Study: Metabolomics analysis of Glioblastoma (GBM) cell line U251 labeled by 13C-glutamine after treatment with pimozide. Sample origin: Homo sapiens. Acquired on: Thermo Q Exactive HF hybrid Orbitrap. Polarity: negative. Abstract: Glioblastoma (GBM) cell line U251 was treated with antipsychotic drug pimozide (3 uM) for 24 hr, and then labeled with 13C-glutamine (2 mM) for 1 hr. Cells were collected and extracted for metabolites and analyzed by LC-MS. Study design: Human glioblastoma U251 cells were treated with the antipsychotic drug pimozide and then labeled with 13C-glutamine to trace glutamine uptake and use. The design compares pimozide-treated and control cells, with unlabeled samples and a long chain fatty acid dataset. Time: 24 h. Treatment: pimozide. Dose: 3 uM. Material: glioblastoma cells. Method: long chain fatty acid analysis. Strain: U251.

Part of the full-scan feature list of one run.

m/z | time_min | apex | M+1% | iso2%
777.544 | 18.11 | 1.1e5 | - | -
508.474 | 18.12 | 1.4e5 | 35 | -
313.079 | 18.12 | 4.9e5 | 26 | 16
655.161 | 18.12 | 2.1e5 | 54 | 43
239.060 | 18.12 | 9.1e4 | - | -
351.327 | 18.13 | 7.2e5 | 26 | -
762.533 | 18.18 | 2.6e5 | 46 | 20
736.494 | 18.19 | 3.0e5 | 46 | 16
580.216 | 18.27 | 2.1e5 | 25 | 8
552.464 | 18.29 | 1.1e5 | 37 | -
744.566 | 18.31 | 4.1e5 | 46 | 14
758.584 | 18.31 | 2.9e5 | 46 | -
383.354 | 18.32 | 1.5e5 | 29 | -
640.627 | 18.36 | 1.7e5 | 46 | 10
654.643 | 18.36 | 1.4e5 | 46 | 12
415.359 | 18.37 | 1.3e5 | 32 | -
596.491 | 18.37 | 1.4e5 | 41 | 10
764.549 | 18.41 | 6.6e5 | 45 | 16
446.377 | 18.43 | 9.5e4 | 31 | -
774.532 | 18.45 | 6.0e5 | 45 | -
554.480 | 18.48 | 1.3e5 | - | -
385.333 | 18.48 | 3.2e5 | 26 | 4
426.367 | 18.49 | 1.2e5 | - | -
425.364 | 18.50 | 4.3e5 | - | -
762.512 | 18.51 | 9.0e4 | 56 | -
580.340 | 18.52 | 1.5e5 | 38 | -
465.432 | 18.53 | 2.6e5 | 33 | 6
367.349 | 18.60 | 3.6e5 | 11 | -
408.349 | 18.60 | 1.1e5 | 24 | -
411.348 | 18.61 | 6.9e5 | 29 | -
731.694 | 18.61 | 1.7e5 | 51 | 15
762.511 | 18.66 | 1.7e5 | 48 | 14
790.564 | 18.68 | 4.7e5 | - | -
791.567 | 18.70 | 2.2e5 | - | -
688.495 | 18.72 | 1.5e5 | - | -
367.359 | 18.72 | 2.1e5 | - | -
558.493 | 18.75 | 8.8e4 | 33 | -
568.496 | 18.75 | 6.4e5 | 39 | 19
551.479 | 18.75 | 1.9e5 | 37 | 19
598.506 | 18.75 | 9.1e4 | 42 | 20
391.359 | 18.79 | 4.6e5 | 28 | 5
650.278 | 18.85 | 1.5e5 | 29 | 9
664.294 | 18.85 | 1.3e5 | 35 | 10
788.527 | 18.86 | 5.8e5 | 54 | 15
738.510 | 18.88 | 5.5e5 | 45 | 13
714.511 | 18.93 | 4.0e5 | 45 | 13
577.496 | 18.93 | 1.9e5 | 44 | 15
594.511 | 18.93 | 7.0e5 | 40 | 12
556.496 | 18.95 | 9.6e4 | 34 | 29
353.343 | 18.97 | 3.1e5 | 26 | -
472.347 | 19.00 | 8.9e4 | - | -
608.247 | 19.07 | 3.3e5 | 25 | 8
379.359 | 19.07 | 9.8e4 | 28 | -
790.552 | 19.09 | 1.7e5 | 48 | 15
762.570 | 19.11 | 1.1e5 | 49 | -
381.374 | 19.11 | 9.3e4 | 31 | -
740.526 | 19.16 | 1.3e5 | - | -
772.532 | 19.16 | 5.5e5 | 51 | 15
580.496 | 19.16 | 1.1e5 | 39 | -
568.496 | 19.18 | 2.2e5 | 39 | 11
582.511 | 19.18 | 1.6e5 | 39 | 15
748.533 | 19.26 | 4.5e5 | 48 | -
778.564 | 19.28 | 3.2e5 | 46 | 15
792.580 | 19.28 | 1.8e5 | 45 | 14
582.511 | 19.33 | 1.1e5 | - | -
305.024 | 19.35 | 1.0e5 | - | -
446.969 | 19.40 | 1.7e5 | 10 | -
413.364 | 19.41 | 9.1e4 | 29 | -
313.079 | 19.41 | 1.0e5 | 31 | 15
729.180 | 19.42 | 9.2e4 | 68 | 52
775.551 | 19.43 | 1.1e5 | - | -
774.548 | 19.44 | 2.4e5 | - | -
748.533 | 19.44 | 7.0e5 | 48 | -
750.540 | 19.45 | 9.5e4 | - | -
330.981 | 19.46 | 1.0e5 | - | -
790.543 | 19.48 | 4.4e5 | 50 | 15
766.543 | 19.48 | 1.5e5 | 47 | 16
393.374 | 19.51 | 2.9e5 | 28 | 7
692.327 | 19.55 | 3.1e5 | 31 | 11
678.311 | 19.55 | 2.3e5 | 33 | 11
579.512 | 19.57 | 2.7e5 | 42 | 13
626.538 | 19.57 | 8.7e4 | 43 | 15
716.526 | 19.59 | 3.6e5 | 46 | 12
792.558 | 19.66 | 3.8e5 | 51 | 15
716.526 | 19.72 | 2.2e5 | 46 | 11
473.283 | 19.72 | 1.9e5 | 31 | 6
658.240 | 19.72 | 1.4e5 | 32 | 40
685.260 | 19.72 | 9.8e4 | 32 | -
774.548 | 19.72 | 2.1e5 | - | -
682.286 | 19.72 | 1.3e5 | 34 | -
571.499 | 19.73 | 2.5e5 | 38 | 39
598.516 | 19.73 | 2.5e5 | 38 | 7
775.551 | 19.73 | 1.1e5 | - | -
649.515 | 19.75 | 9.9e4 | - | -
581.527 | 19.76 | 6.0e5 | 38 | -
595.543 | 19.76 | 3.9e5 | 39 | 8
636.279 | 19.76 | 3.3e5 | 30 | 8
578.527 | 19.76 | 1.2e5 | 38 | -
751.551 | 19.77 | 2.2e5 | - | -
790.601 | 19.77 | 1.5e5 | 45 | -
